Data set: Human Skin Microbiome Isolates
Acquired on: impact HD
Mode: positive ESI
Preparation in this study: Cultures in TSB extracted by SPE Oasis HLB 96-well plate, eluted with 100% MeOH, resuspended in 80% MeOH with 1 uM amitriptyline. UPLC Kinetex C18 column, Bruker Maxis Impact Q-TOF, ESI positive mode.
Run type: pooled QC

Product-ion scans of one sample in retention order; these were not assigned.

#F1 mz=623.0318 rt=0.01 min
289.9315, 6
331.9442, 11
351.9515, 8
393.9630, 22
413.9709, 13
415.9667, 12
455.9823, 18
457.9781, 5
475.9897, 18
477.9861, 32
540.0039, 89
541.0057, 10
558.0140, 30
623.0314, 100

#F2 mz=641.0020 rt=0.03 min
519.9971, 13
582.0125, 15
602.0215, 100
603.0431, 21

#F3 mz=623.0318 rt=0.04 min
289.9308, 5
331.9438, 9
351.9512, 6
393.9629, 17
413.9711, 10
415.9669, 10
455.9828, 15
457.9781, 4
475.9897, 16
477.9858, 30
540.0036, 77
541.0067, 9
558.0148, 28
623.0313, 100

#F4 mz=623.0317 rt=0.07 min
289.9315, 6
331.9440, 12
351.9509, 7
393.9638, 20
413.9711, 12
415.9664, 12
455.9831, 16
457.9792, 5
475.9892, 19
477.9862, 32
540.0046, 85
541.0070, 9
558.0144, 27
623.0319, 100

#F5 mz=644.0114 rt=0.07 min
540.0023, 7
582.0154, 4
602.0231, 40
644.0123, 100

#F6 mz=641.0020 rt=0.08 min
538.0115, 12
602.0192, 100
603.0302, 15
640.9975, 22

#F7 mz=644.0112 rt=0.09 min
582.0163, 6
583.0212, 6
602.0216, 44
603.0259, 8
622.0270, 6
644.0090, 100

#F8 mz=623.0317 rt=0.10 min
289.9324, 5
331.9444, 9
351.9508, 6
393.9629, 16
413.9712, 11
415.9658, 10
455.9821, 15
457.9768, 6
475.9893, 17
477.9848, 30
540.0042, 80
541.0068, 9
558.0151, 25
623.0312, 100

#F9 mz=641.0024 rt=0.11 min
455.9789, 9
602.0237, 100
603.0259, 17
604.0372, 10
641.0024, 14

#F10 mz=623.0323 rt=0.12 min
289.9317, 5
331.9436, 10
351.9514, 7
393.9646, 20
413.9709, 13
415.9659, 11
455.9831, 17
457.9797, 5
475.9895, 20
477.9855, 34
540.0040, 88
541.0073, 9
558.0143, 27
623.0315, 100

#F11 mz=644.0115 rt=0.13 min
538.0103, 7
582.0122, 8
602.0209, 32
603.0208, 6
622.0355, 7
644.0096, 100

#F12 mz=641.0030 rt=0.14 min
602.0221, 100
603.0312, 19

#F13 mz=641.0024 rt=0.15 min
582.0405, 10
602.0197, 100
603.0169, 21
622.0208, 11

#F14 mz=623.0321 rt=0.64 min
269.9239, 5
289.9311, 6
331.9443, 10
351.9516, 8
393.9632, 19
413.9708, 13
415.9676, 12
455.9830, 16
475.9891, 19
477.9854, 34
540.0040, 87
541.0063, 9
558.0151, 28
623.0320, 100

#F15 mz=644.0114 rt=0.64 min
518.0003, 5
602.0203, 36
603.0288, 8
622.0253, 7
637.9746, 4
644.0103, 100

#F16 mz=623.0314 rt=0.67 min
289.9309, 5
331.9447, 10
351.9507, 7
393.9639, 18
413.9708, 12
415.9663, 11
455.9827, 17
457.9787, 6
475.9900, 18
477.9861, 31
540.0042, 84
541.0073, 10
558.0150, 29
623.0316, 100

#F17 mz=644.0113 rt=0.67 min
602.0238, 50
603.0273, 4
644.0135, 100

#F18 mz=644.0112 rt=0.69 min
337.4905, 5
602.0219, 34
603.0206, 12
644.0098, 100

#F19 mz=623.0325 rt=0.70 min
289.9317, 5
331.9440, 8
351.9515, 6
393.9640, 16
413.9706, 10
415.9648, 10
455.9833, 13
457.9799, 5
475.9907, 15
477.9856, 30
540.0043, 78
541.0057, 10
558.0152, 27
623.0313, 100

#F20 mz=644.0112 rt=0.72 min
517.9956, 11
602.0233, 44
603.0326, 6
644.0078, 100

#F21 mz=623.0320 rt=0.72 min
289.9313, 4
331.9443, 10
351.9527, 8
393.9633, 17
413.9711, 12
415.9679, 10
455.9828, 16
457.9804, 5
475.9900, 18
477.9850, 30
540.0043, 85
541.0062, 9
558.0152, 26
623.0317, 100

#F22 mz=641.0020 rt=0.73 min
317.4827, 8
540.0086, 9
602.0201, 100
603.0342, 9

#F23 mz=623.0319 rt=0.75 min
289.9313, 5
331.9435, 10
351.9513, 6
393.9639, 18
413.9715, 11
415.9670, 12
455.9834, 15
457.9791, 5
475.9901, 16
477.9857, 30
540.0039, 83
541.0073, 10
558.0142, 26
623.0323, 100

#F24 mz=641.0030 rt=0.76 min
582.0152, 6
602.0202, 100
603.0205, 8
641.0065, 9

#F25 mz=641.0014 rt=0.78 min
318.4766, 11
602.0225, 100
603.0300, 14
640.9984, 19

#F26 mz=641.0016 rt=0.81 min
539.9912, 9
582.0183, 12
602.0198, 100
603.0271, 18
641.0049, 13

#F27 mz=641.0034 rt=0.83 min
518.0037, 9
562.0059, 9
582.0125, 12
602.0176, 100
603.0323, 21
622.0441, 9
641.0014, 23

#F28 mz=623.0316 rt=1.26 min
289.9325, 6
331.9438, 10
351.9514, 8
393.9637, 19
413.9717, 13
415.9671, 12
455.9832, 15
457.9802, 6
475.9897, 20
477.9860, 34
540.0037, 87
541.0079, 11
558.0161, 27
623.0316, 100

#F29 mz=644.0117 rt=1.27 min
582.0142, 5
602.0229, 30
603.0203, 6
604.0524, 4
644.0136, 100

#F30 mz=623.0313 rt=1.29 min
289.9306, 6
331.9446, 9
351.9526, 7
393.9636, 17
413.9712, 11
415.9663, 12
455.9828, 15
457.9799, 6
475.9896, 18
477.9865, 33
540.0042, 86
541.0061, 10
558.0149, 26
623.0320, 100

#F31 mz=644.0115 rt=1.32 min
582.0143, 5
602.0258, 47
603.0251, 7
644.0112, 100

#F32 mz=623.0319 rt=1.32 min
289.9312, 6
331.9427, 9
351.9518, 6
393.9637, 17
413.9716, 11
415.9664, 9
455.9830, 15
457.9782, 5
475.9890, 19
477.9852, 31
540.0041, 80
541.0073, 9
558.0157, 25
623.0316, 100

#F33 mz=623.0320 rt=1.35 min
289.9321, 6
331.9451, 10
351.9511, 7
393.9635, 20
413.9701, 12
415.9651, 11
455.9833, 17
457.9774, 6
475.9904, 20
477.9854, 34
540.0041, 85
541.0063, 11
558.0150, 28
623.0312, 100

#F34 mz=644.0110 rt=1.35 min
518.0002, 10
582.0074, 4
602.0257, 34
644.0088, 100

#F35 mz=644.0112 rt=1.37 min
517.9934, 6
582.0119, 7
602.0202, 27
644.0127, 100

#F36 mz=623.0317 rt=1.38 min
331.9434, 8
351.9513, 6
353.9472, 4
393.9650, 17
413.9718, 11
415.9666, 10
455.9832, 13
457.9785, 5
475.9899, 16
477.9858, 28
540.0042, 76
541.0086, 8
558.0153, 24
623.0319, 100

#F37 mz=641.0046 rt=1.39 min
602.0258, 100
603.0115, 11
622.0262, 19

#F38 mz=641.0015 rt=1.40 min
327.4865, 11
328.4814, 14
518.0200, 12
602.0249, 100
641.0109, 11

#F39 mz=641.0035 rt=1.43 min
602.0190, 100
603.0253, 17

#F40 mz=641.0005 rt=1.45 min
538.0101, 10
602.0198, 100
603.0244, 15
622.0297, 11

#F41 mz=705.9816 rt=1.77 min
582.0198, 6
602.0264, 33
622.0156, 7
644.0108, 100
645.0211, 14
705.9778, 38

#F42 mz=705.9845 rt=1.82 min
517.9999, 6
582.0198, 5
602.0209, 26
622.0306, 8
644.0106, 100
645.0127, 11
685.9761, 7
705.9805, 39

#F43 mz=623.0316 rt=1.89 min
289.9312, 5
331.9438, 8
351.9505, 5
393.9629, 15
413.9713, 10
415.9652, 10
455.9814, 14
457.9780, 4
475.9886, 15
477.9854, 29
540.0046, 75
541.0073, 8
558.0153, 24
623.0313, 100

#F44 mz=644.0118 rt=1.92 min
175.0140, 6
602.0245, 42
603.0465, 5
644.0098, 100

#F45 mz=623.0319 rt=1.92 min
289.9311, 5
331.9442, 8
351.9513, 6
393.9635, 17
413.9706, 11
415.9667, 9
455.9827, 15
457.9794, 4
475.9899, 16
477.9857, 30
540.0033, 79
541.0060, 9
558.0147, 26
623.0312, 100

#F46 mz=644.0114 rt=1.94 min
517.9990, 7
582.0208, 5
602.0207, 48
603.0104, 5
622.0314, 7
637.9730, 6
644.0112, 100

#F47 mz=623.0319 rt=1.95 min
289.9317, 5
331.9449, 9
351.9509, 6
393.9633, 18
413.9714, 10
415.9670, 9
455.9828, 15
457.9795, 5
475.9902, 17
477.9856, 29
540.0044, 82
541.0066, 9
558.0151, 25
623.0315, 100

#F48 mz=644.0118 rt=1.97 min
518.0098, 4
561.9984, 4
582.0222, 4
602.0182, 40
603.0243, 6
637.9822, 5
644.0107, 100

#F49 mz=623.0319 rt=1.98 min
289.9310, 4
331.9445, 8
351.9517, 6
393.9644, 16
413.9712, 11
415.9663, 10
455.9829, 14
457.9800, 4
475.9902, 16
477.9848, 31
540.0045, 80
541.0063, 9
558.0156, 27
623.0322, 100

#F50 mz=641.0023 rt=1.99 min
562.0123, 8
602.0198, 100
603.0240, 20
622.0347, 16

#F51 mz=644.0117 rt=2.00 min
582.0164, 7
602.0228, 56
644.0106, 100

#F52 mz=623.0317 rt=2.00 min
289.9315, 4
331.9445, 8
351.9508, 5
393.9635, 15
413.9712, 11
415.9679, 10
455.9832, 14
457.9782, 4
475.9895, 16
477.9854, 27
540.0041, 74
541.0068, 9
558.0146, 26
623.0316, 100

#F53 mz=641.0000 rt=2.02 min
582.0092, 12
602.0249, 100
603.0181, 14
641.0090, 12

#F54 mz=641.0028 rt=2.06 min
582.0135, 15
602.0206, 100
603.0142, 25
622.0159, 12

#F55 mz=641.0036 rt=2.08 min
602.0223, 100
603.0214, 20

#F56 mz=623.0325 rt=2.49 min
289.9319, 5
331.9447, 10
351.9515, 6
393.9639, 21
413.9714, 13
415.9662, 12
455.9835, 17
457.9801, 5
475.9903, 21
477.9847, 31
540.0042, 88
541.0068, 11
558.0152, 31
623.0319, 100

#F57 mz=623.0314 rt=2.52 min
289.9318, 6
331.9452, 10
351.9511, 7
393.9640, 20
413.9707, 13
415.9660, 12
455.9835, 18
457.9789, 5
475.9891, 20
477.9855, 34
540.0041, 88
541.0077, 9
558.0148, 26
623.0317, 100

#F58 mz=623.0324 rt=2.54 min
289.9311, 6
331.9439, 10
351.9518, 7
393.9638, 20
413.9717, 13
415.9675, 11
455.9826, 16
457.9795, 6
475.9904, 19
477.9851, 31
540.0041, 82
541.0066, 10
558.0148, 28
623.0319, 100

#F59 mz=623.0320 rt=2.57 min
289.9317, 6
331.9441, 10
351.9515, 7
393.9634, 20
413.9703, 13
415.9671, 11
455.9825, 18
457.9791, 6
475.9900, 19
477.9857, 33
540.0038, 89
541.0084, 10
558.0153, 27
623.0314, 100

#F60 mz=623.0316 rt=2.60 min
289.9314, 6
331.9446, 10
351.9520, 6
393.9643, 18
413.9707, 12
415.9662, 12
455.9828, 15
457.9788, 5
475.9900, 17
477.9857, 31
540.0038, 82
541.0063, 10
558.0151, 27
623.0320, 100

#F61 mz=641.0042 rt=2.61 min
308.4707, 8
602.0226, 100
603.0314, 16

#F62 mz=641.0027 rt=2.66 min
582.0118, 10
602.0229, 100
603.0289, 11
622.0137, 12
641.0008, 21

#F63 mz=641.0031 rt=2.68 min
539.9955, 10
602.0217, 100
603.0226, 17
641.0014, 17

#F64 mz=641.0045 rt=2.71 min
292.9297, 8
602.0213, 100
603.0281, 10
622.0172, 12

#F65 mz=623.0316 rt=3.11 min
289.9311, 7
331.9455, 9
351.9518, 7
393.9642, 19
413.9702, 12
415.9665, 12
455.9828, 17
457.9773, 6
475.9898, 18
477.9854, 32
540.0042, 82
541.0063, 9
558.0150, 27
623.0314, 100

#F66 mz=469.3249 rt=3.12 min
170.9852, 4
329.1665, 15
469.3252, 100

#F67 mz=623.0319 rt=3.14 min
289.9304, 5
331.9442, 9
351.9508, 7
393.9631, 17
413.9701, 12
415.9671, 10
455.9829, 17
457.9804, 5
475.9895, 20
477.9848, 31
540.0037, 83
541.0060, 9
558.0144, 27
623.0320, 100

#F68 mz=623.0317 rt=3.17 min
289.9313, 6
331.9445, 11
351.9518, 7
393.9633, 21
413.9707, 13
415.9659, 11
455.9821, 16
457.9797, 5
475.9899, 19
477.9856, 33
540.0045, 87
541.0050, 10
558.0148, 27
623.0314, 100

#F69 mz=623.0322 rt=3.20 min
289.9317, 7
331.9438, 11
351.9514, 8
393.9640, 21
413.9720, 14
415.9663, 13
455.9827, 18
457.9807, 5
475.9900, 19
477.9852, 34
540.0042, 87
541.0073, 9
558.0146, 30
623.0322, 100

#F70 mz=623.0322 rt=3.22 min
289.9315, 6
331.9444, 11
351.9516, 8
393.9644, 21
413.9704, 12
415.9661, 13
455.9821, 19
457.9792, 6
475.9908, 20
477.9861, 34
540.0045, 89
541.0063, 11
558.0146, 29
623.0316, 100

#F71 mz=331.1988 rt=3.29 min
79.0222, 3
91.0250, 4
120.9866, 6
136.9860, 6
137.9818, 3
145.0781, 3
152.9838, 4
154.9972, 10
163.0209, 4
170.9931, 30
237.0691, 4
239.0975, 3
329.1870, 9
331.1991, 100

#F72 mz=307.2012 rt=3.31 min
120.9883, 32
121.9859, 9
136.9841, 62
137.9836, 8
138.9832, 7
139.0507, 7
152.9812, 52
154.9970, 26
156.9745, 7
170.9930, 100
172.9865, 16
221.0972, 7
223.1010, 7
305.1283, 6

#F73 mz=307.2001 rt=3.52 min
120.9875, 36
136.9845, 46
137.9839, 7
138.9621, 4
138.9785, 4
152.9813, 34
153.9792, 6
154.9958, 34
155.9963, 5
156.9760, 7
170.9935, 100
171.9951, 12
172.9924, 5
223.1005, 7

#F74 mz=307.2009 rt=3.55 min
118.9732, 6
120.9867, 37
136.9833, 36
137.9853, 8
152.9803, 46
153.9798, 5
154.9973, 32
156.9749, 4
170.9930, 100
171.9939, 8
172.9900, 6
189.0048, 5
223.1003, 10
239.0973, 8

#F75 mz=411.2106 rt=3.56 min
111.0509, 4
135.0560, 5
162.9593, 4
247.0525, 8
255.0804, 4
265.0646, 15
283.0752, 12
297.1480, 4
391.1845, 11
393.1964, 14
394.1979, 4
396.2292, 4
409.1958, 50
411.2100, 100

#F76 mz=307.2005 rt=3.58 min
95.0560, 5
120.9869, 38
122.9874, 4
136.9840, 41
137.9861, 4
138.9648, 5
138.9981, 4
152.9806, 43
154.9963, 38
156.9957, 4
170.9933, 100
171.9934, 8
172.9889, 7
239.0982, 9

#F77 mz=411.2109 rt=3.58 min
84.9279, 10
225.0762, 6
229.0410, 11
237.0660, 7
247.0526, 9
265.0632, 20
283.0764, 11
285.1003, 6
287.0670, 7
359.2324, 6
393.1990, 25
395.2115, 8
409.1961, 86
411.2106, 100

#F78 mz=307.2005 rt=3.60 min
120.9872, 28
136.9841, 43
137.9831, 7
152.9802, 36
154.9967, 32
156.9748, 5
170.9932, 100
171.9937, 9
172.9881, 5
173.1135, 4
174.9819, 5
205.0890, 4
223.0998, 4
239.0948, 5

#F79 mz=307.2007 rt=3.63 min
118.9722, 5
120.9869, 46
136.9836, 46
137.9852, 6
138.9984, 5
152.9801, 35
153.9812, 6
154.9966, 41
170.9934, 100
171.9941, 11
172.9932, 8
174.9799, 5
223.1022, 7
239.0985, 8

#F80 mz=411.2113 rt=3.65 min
144.9386, 7
150.9522, 8
186.9758, 7
209.0597, 7
255.0806, 11
265.0638, 27
283.0751, 14
313.1426, 7
391.1835, 12
393.1977, 12
394.2009, 11
409.1951, 100
409.2542, 10
411.2093, 86

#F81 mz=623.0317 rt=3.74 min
289.9317, 6
331.9441, 9
351.9508, 8
393.9641, 20
413.9708, 14
415.9663, 11
455.9825, 19
457.9771, 5
475.9897, 19
477.9859, 33
540.0035, 85
541.0076, 11
558.0154, 29
623.0317, 100

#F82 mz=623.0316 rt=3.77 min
289.9311, 5
331.9440, 9
351.9518, 7
393.9626, 18
413.9711, 13
415.9666, 11
455.9835, 16
457.9783, 5
475.9897, 18
477.9850, 32
540.0042, 87
541.0070, 9
558.0151, 28
623.0316, 100

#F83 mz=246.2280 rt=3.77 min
70.0313, 3
81.0378, 3
88.0450, 8
102.0628, 4
106.0582, 10
124.0628, 2
169.0374, 2
172.9867, 2
180.1546, 3
202.1981, 6
228.2165, 23
229.2201, 2
244.1887, 4
246.2281, 100

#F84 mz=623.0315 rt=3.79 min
289.9320, 6
331.9434, 11
351.9504, 8
393.9625, 20
413.9713, 13
415.9664, 13
455.9820, 18
457.9796, 6
475.9893, 20
477.9851, 33
540.0038, 82
541.0067, 9
558.0143, 27
623.0319, 100

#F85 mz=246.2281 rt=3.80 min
81.0399, 10
88.0450, 15
93.0405, 8
102.0637, 8
107.0584, 8
124.0611, 8
124.0861, 11
138.9556, 7
150.9492, 7
180.1539, 12
228.2158, 21
229.2208, 7
244.1911, 11
246.2281, 100

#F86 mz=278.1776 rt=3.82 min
91.0239, 49
105.0415, 61
117.0431, 71
155.0630, 43
178.0575, 29
179.0648, 38
191.0665, 100
192.0715, 26
203.0675, 29
204.0747, 34
205.0828, 59
218.0921, 69
233.1167, 82
278.1773, 39

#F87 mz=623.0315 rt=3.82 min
289.9324, 6
331.9438, 8
351.9518, 8
393.9638, 19
413.9715, 11
415.9672, 11
455.9828, 16
457.9795, 4
475.9908, 17
477.9858, 31
540.0043, 80
541.0068, 10
558.0161, 25
623.0322, 100

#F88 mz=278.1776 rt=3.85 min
91.0240, 52
105.0415, 62
117.0432, 75
155.0629, 42
178.0573, 30
179.0648, 38
191.0663, 100
192.0717, 27
203.0679, 30
204.0747, 34
205.0830, 59
218.0920, 74
233.1167, 80
278.1774, 37

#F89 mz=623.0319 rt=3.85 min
289.9320, 5
331.9435, 9
351.9521, 6
393.9643, 17
413.9699, 10
415.9661, 12
455.9830, 15
457.9781, 6
475.9893, 16
477.9853, 29
540.0038, 79
541.0076, 9
558.0150, 25
623.0320, 100

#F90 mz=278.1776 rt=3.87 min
91.0238, 58
105.0414, 56
117.0429, 72
129.0446, 27
155.0629, 35
178.0569, 27
179.0649, 38
191.0663, 100
203.0675, 26
204.0746, 29
205.0826, 50
218.0922, 63
233.1171, 66
278.1770, 29

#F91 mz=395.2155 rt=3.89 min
95.0554, 6
377.2063, 6
379.2197, 13
393.1925, 4
395.2155, 100
